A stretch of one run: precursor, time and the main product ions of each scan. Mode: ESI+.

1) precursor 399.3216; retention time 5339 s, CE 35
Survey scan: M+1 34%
#mz|I(rel)
175.0824|19
265.0475|2
321.3405|7
339.3884|7
353.3832|4
372.3968|1
381.3545|100

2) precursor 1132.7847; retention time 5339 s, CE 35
#mz|I(rel)
481.8525|88
777.5820|92
824.3960|20
889.4764|100
954.9648|30
1019.8324|26

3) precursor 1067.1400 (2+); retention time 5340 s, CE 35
#mz|I(rel)
1815.0392|23
1910.0585|55
1924.6644|80
1937.3837|52
1938.2914|20
1967.2947|25
1978.7194|33
1982.4078|52
1983.5514|27
1992.5951|23
1994.0421|79
1997.7535|28
1999.0295|100
1999.9384|25

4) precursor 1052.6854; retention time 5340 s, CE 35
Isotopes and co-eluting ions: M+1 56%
#mz|I(rel)
396.2153|11
442.3911|13
555.5077|11
595.4089|12
685.3577|15
686.3218|64
687.4359|61
695.5190|20
826.5082|17
894.7581|11
905.4049|12
923.2336|27
1008.8953|12
1036.6427|100

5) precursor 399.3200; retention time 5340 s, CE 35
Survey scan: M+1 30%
#mz|I(rel)
175.0877|16
222.2553|2
321.3214|7
328.4042|2
339.3003|7
353.1844|1
381.3105|100

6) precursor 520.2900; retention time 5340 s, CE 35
#mz|I(rel)
183.9765|16
502.4014|100

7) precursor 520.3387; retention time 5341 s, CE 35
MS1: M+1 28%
#mz|I(rel)
184.0319|16
185.0735|6
186.0944|3
502.4955|5
503.4780|68
504.5125|100

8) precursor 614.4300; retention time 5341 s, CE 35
#mz|I(rel)
245.2412|100
314.2587|8
370.2647|72
411.7162|7
412.3868|34
413.2250|13
426.2402|35
427.2620|39
444.4296|17
456.3901|6
460.7198|9
483.1969|62
581.1390|6
596.2469|71

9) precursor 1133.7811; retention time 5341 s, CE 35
#mz|I(rel)
559.2502|15
616.9884|51
662.2001|58
667.1005|52
788.6940|19
808.4648|34
889.7303|72
970.7405|100
1090.6613|44
1114.5583|65
1116.0348|66

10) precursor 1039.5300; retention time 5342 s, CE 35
#mz|I(rel)
502.4873|36
520.3712|100
534.5477|7
580.2797|4
623.3132|13
667.4797|5
679.4360|4
685.4933|57
810.5585|5
889.4355|4
907.5486|11
1002.5397|6
1020.5767|45
1021.5951|6

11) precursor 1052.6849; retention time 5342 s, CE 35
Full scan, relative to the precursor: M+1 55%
#mz|I(rel)
441.3250|28
442.4702|15
555.2944|13
594.0310|19
595.1272|16
685.5255|64
686.6952|84
687.6653|30
692.8552|11
809.5045|21
923.1235|20
940.0579|16
1035.6470|69
1036.6935|100

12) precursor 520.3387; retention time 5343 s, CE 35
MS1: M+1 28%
#mz|I(rel)
184.0319|12
185.1197|3
503.4286|100
504.4330|16

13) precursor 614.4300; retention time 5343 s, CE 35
#mz|I(rel)
245.1633|89
370.2481|59
398.3317|5
412.2060|47
413.3281|18
426.1788|50
427.4917|19
429.4758|12
440.2611|13
443.2845|6
483.1781|100
595.7681|35
596.4250|55
597.4515|6

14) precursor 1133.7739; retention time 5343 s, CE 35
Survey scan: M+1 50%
#mz|I(rel)
450.3922|64
483.2896|35
593.6941|50
646.7011|90
710.6938|37
776.4700|100
948.6102|41
1085.2178|47

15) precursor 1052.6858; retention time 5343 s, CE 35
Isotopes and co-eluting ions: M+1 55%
#mz|I(rel)
441.4152|11
668.4484|9
685.5168|25
686.4872|41
687.4705|39
695.3748|8
895.4038|9
905.5804|21
922.6145|9
923.5509|23
941.6078|11
1018.7993|15
1035.9226|13
1036.7498|100

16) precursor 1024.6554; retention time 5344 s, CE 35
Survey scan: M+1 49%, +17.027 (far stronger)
#mz|I(rel)
467.3708|12
562.5048|13
564.1288|13
566.2225|12
653.7498|38
671.3120|56
697.2822|15
793.8086|20
794.6595|17
875.8112|21
889.4897|12
894.0259|26
907.2727|27
1006.6096|100

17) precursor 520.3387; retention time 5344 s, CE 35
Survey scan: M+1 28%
#mz|I(rel)
184.0935|15
502.4117|100

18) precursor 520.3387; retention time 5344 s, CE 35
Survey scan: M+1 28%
#mz|I(rel)
183.9796|17
185.0923|6
186.0506|2
503.4048|100
504.4180|86

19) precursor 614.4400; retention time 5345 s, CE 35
#mz|I(rel)
245.1323|91
370.3140|51
397.2125|5
398.2343|6
412.2478|42
413.4120|6
426.2640|92
427.3085|14
429.4159|9
440.3010|21
441.4224|6
443.2308|11
483.2283|100
596.3104|72

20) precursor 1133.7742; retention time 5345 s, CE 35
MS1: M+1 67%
#mz|I(rel)
434.8499|19
589.0732|100
673.4069|21
898.0792|45
975.7942|15
1049.1094|12
1064.0303|28
1114.9199|35
1115.6401|28

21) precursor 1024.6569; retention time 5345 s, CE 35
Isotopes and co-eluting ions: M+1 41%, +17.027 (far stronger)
#mz|I(rel)
467.2493|74
562.5021|40
566.3624|36
580.4354|55
671.4492|91
685.8040|30
687.2590|43
794.7074|33
796.3843|38
893.6281|46
907.6118|62
909.5703|29
988.7920|48
1006.5449|100

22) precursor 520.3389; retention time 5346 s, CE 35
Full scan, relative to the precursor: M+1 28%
#mz|I(rel)
184.0904|14
502.4470|100

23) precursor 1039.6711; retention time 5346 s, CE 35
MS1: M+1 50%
#mz|I(rel)
502.4287|38
503.5618|8
520.3890|100
521.4215|23
534.5067|7
535.4409|2
623.3759|12
624.3292|3
685.4161|2
686.5719|6
908.3173|2
980.6724|2
1021.6819|10
1022.4999|2

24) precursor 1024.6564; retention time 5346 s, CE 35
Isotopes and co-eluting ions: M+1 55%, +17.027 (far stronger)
#mz|I(rel)
441.4062|6
449.2695|9
580.1910|10
651.6942|7
671.3997|71
679.3320|15
687.3297|6
697.5763|15
796.5658|10
865.2892|7
893.4296|27
909.7926|8
988.5297|13
1006.6165|100

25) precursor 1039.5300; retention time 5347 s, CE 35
#mz|I(rel)
441.1938|5
502.4334|33
520.4069|100
534.5128|8
580.2488|5
623.3096|11
667.3386|3
679.3801|5
685.4073|38
907.5541|6
925.4329|5
1002.6514|3
1020.5887|40
1021.6292|5

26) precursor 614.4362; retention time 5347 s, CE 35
#mz|I(rel)
245.1229|100
246.2466|19
307.0812|12
353.0863|10
370.2117|57
371.2723|17
413.2131|9
467.9188|8
483.2249|39
484.2519|37
513.3729|12
569.0340|11
596.4265|45
597.3506|31

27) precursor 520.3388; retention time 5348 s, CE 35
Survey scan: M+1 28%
#mz|I(rel)
184.0717|14
502.4241|100

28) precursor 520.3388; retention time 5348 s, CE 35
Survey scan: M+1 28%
#mz|I(rel)
184.0088|17
185.0790|1
502.4168|100
503.4177|28

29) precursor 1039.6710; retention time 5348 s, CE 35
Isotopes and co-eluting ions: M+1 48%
#mz|I(rel)
502.4673|32
503.5278|5
520.4030|100
521.3590|21
534.4659|6
535.4415|2
623.3574|11
624.3999|2
685.3905|2
686.4958|3
980.6550|2
1021.5153|4

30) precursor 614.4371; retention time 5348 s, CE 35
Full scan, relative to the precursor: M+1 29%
#mz|I(rel)
246.2411|69
307.2771|13
337.2916|19
352.9699|19
370.0510|51
371.3559|34
483.0187|70
484.2230|100
523.3500|16
559.3594|17
569.3154|38
595.5664|15
597.0518|39
597.9113|33

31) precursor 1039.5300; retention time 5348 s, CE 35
#mz|I(rel)
502.4465|29
520.4111|100
534.4077|4
580.1575|3
623.3986|12
685.4590|35
686.4571|3
810.6091|3
889.6418|3
907.5621|7
925.5245|3
1002.4377|4
1020.6150|27
1021.6406|3

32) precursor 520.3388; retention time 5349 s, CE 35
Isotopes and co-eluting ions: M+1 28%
#mz|I(rel)
183.9976|15
502.4523|100
503.4861|25

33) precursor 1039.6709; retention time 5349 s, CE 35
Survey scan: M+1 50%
#mz|I(rel)
502.4070|29
503.4984|7
520.3862|100
521.3995|15
534.4319|6
535.6383|2
623.3383|10
624.4156|1
685.2470|2
686.4387|3
980.4678|3
1021.5227|5

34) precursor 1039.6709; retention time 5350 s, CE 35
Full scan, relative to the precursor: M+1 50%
#mz|I(rel)
502.4355|36
503.4308|31
504.5543|4
520.4061|96
521.4025|100
522.4741|15
534.4544|7
535.5549|6
623.3182|7
624.2949|13
625.3195|2
686.6049|2
981.6310|2
1022.6382|4

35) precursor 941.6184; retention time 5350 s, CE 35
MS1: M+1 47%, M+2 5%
#mz|I(rel)
386.3373|19
483.5568|20
519.4443|17
526.7097|49
596.0235|36
695.2769|86
724.6880|44
760.7263|16
765.6915|17
828.4581|19
882.2061|35
905.7884|73
923.8195|100
925.2360|33

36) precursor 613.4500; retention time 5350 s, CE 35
#mz|I(rel)
298.2866|6
346.3685|5
369.1431|6
412.1760|71
413.9891|5
426.2330|100
427.2776|5
440.4201|46
442.2184|8
456.9290|6
578.6575|6
585.4205|5
595.2830|35
604.9225|8

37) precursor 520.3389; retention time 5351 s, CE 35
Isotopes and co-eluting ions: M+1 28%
#mz|I(rel)
184.0313|20
185.0882|2
502.4360|100
503.5092|43

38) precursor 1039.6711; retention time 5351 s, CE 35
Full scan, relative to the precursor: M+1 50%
#mz|I(rel)
502.4138|35
503.4003|35
504.5046|9
520.3656|97
521.3795|100
522.4808|34
534.4239|6
535.4976|8
623.4592|12
624.3772|9
625.4800|3
686.6256|4
981.4998|2
1022.5504|3

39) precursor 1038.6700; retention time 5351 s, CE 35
#mz|I(rel)
467.1557|8
554.4580|14
562.2714|9
580.2426|13
661.4562|8
679.3532|9
685.5730|77
697.3306|12
810.5256|14
889.4490|8
907.6221|22
925.6748|13
1002.5352|15
1020.5793|100

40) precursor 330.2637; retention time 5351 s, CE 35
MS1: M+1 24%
#mz|I(rel)
105.8925|85
119.9404|3
122.9338|2
125.0340|2
137.0818|4
199.0834|8
225.1489|4
312.2599|100
313.3098|10

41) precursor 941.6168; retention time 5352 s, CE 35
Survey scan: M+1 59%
#mz|I(rel)
695.7010|7
906.5657|7
923.5436|100

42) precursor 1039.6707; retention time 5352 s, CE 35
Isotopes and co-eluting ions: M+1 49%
#mz|I(rel)
443.3784|1
502.3793|31
520.3958|100
534.4306|7
562.2947|1
623.3655|10
685.4944|13
686.5723|2
810.5588|1
907.3699|1
980.7019|2
1002.6013|1
1020.6202|11
1021.6028|4

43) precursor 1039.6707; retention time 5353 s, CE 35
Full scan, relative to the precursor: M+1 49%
#mz|I(rel)
502.4585|38
503.5250|37
504.5192|6
520.4059|78
521.3969|100
522.5138|16
534.3394|4
535.5543|11
623.3995|9
624.3541|11
625.4167|4
687.5228|3
982.6694|2
1022.4905|5

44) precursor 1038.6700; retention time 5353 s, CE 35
#mz|I(rel)
554.3347|12
580.2825|10
667.5692|11
685.4412|100
697.2566|6
794.4977|7
810.6067|15
879.4142|7
889.3583|19
907.5668|21
925.5582|17
1002.5746|7
1020.1661|13
1020.7942|73

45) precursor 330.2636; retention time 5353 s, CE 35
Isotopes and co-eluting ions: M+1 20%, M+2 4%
#mz|I(rel)
105.9809|100
120.0209|1
199.1071|3
284.3080|7
303.3399|1
312.3694|98
313.2003|8

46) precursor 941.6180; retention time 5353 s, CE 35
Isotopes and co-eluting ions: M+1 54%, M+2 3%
#mz|I(rel)
334.1284|29
462.0367|21
639.3942|20
660.4000|15
695.8011|32
717.7067|18
729.8441|22
741.7161|33
756.6030|20
786.1485|100
905.9719|47
922.5850|67
923.7507|56
924.6262|13

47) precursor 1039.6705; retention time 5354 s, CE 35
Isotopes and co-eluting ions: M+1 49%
#mz|I(rel)
502.5137|34
520.3655|100
534.4368|8
623.3242|10
685.4739|8
686.4635|1
907.2360|1
980.6667|2
1020.5336|6
1021.5249|3

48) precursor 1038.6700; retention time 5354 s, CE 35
#mz|I(rel)
395.1452|8
441.2458|7
554.4929|6
580.3578|21
661.2394|5
679.4523|11
685.4175|49
794.2479|7
810.7333|14
889.2729|9
907.5089|16
925.5854|10
993.2684|10
1020.6052|100

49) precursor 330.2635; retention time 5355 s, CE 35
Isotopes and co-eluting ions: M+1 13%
#mz|I(rel)
105.9715|72
151.0899|1
206.8834|1
284.2382|6
312.2577|100
313.3533|5

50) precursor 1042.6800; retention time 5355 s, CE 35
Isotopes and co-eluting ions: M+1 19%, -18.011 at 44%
#mz|I(rel)
502.3975|18
503.4330|32
504.4435|18
505.2363|10
520.4141|63
521.3680|90
522.4105|100
523.5085|25
536.7916|8
623.2774|6
624.3811|10
625.5012|14
719.3820|11
1024.5857|12

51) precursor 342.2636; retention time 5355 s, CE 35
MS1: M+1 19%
#mz|I(rel)
105.9553|46
162.8191|4
172.9104|2
185.1465|2
219.2295|10
237.1671|24
255.2195|15
258.3091|2
295.2758|2
296.3258|13
311.2206|3
323.3289|24
324.3197|100
325.3447|6

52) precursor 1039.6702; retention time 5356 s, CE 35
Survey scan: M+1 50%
#mz|I(rel)
502.4173|36
520.3627|100
534.3888|6
623.3607|10
685.4612|6
686.3768|1
980.4714|3
1020.6985|5
1021.6235|2

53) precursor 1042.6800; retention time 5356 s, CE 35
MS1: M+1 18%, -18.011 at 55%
#mz|I(rel)
502.4370|21
503.5292|60
504.3589|27
505.4203|12
520.3372|78
521.3505|100
522.4638|90
523.3976|31
536.5134|11
625.4125|14
665.4731|7
705.8879|7
983.5049|7
1024.4902|13

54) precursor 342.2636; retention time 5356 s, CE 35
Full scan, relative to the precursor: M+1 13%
#mz|I(rel)
105.8619|45
107.9311|2
148.9930|1
163.0431|3
212.7687|2
219.2689|16
237.1530|23
255.1310|17
258.2230|8
293.2146|2
296.3148|19
323.3558|16
324.3663|100
325.3052|6

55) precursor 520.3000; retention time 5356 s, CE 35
#mz|I(rel)
184.0771|16
502.4260|100

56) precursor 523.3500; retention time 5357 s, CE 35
#mz|I(rel)
184.0530|15
185.0389|8
186.0811|11
391.0729|1
502.4049|3
503.8025|11
504.4458|100
505.4108|79

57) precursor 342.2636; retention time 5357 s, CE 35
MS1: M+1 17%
#mz|I(rel)
105.9705|51
135.0532|3
136.8953|3
148.9714|3
163.1360|4
219.2672|13
237.2928|33
246.1407|1
255.2581|13
258.1729|4
296.3423|17
323.3632|25
324.3371|100
325.2897|3

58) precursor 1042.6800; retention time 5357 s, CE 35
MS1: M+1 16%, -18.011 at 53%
#mz|I(rel)
502.5212|20
503.5127|28
504.4618|21
520.4183|38
521.4084|100
522.4278|65
523.4983|20
535.4587|9
536.4238|9
625.3904|9
626.4380|7
719.4521|9
1023.9885|9
1024.6206|14

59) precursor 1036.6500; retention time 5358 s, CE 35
#mz|I(rel)
370.2715|17
578.0905|10
667.3657|10
677.3339|13
685.6152|58
691.4985|13
723.7811|11
808.5352|53
822.7122|40
846.5814|22
877.9169|51
905.5145|68
1000.8359|15
1018.2435|100

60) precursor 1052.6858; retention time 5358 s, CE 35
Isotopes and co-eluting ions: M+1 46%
#mz|I(rel)
441.4201|12
481.2061|8
554.2447|13
594.2339|21
612.5076|9
685.4868|79
824.4512|10
885.2778|8
903.5895|22
921.4999|27
939.5614|11
1016.6741|22
1034.1292|25
1034.7832|100

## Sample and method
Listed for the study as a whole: food metagenome, blank sample
Mass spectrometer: LTQ-FT (Thermo Fisher Scientific)
Run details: organism: food metagenome; food: Natto
Title: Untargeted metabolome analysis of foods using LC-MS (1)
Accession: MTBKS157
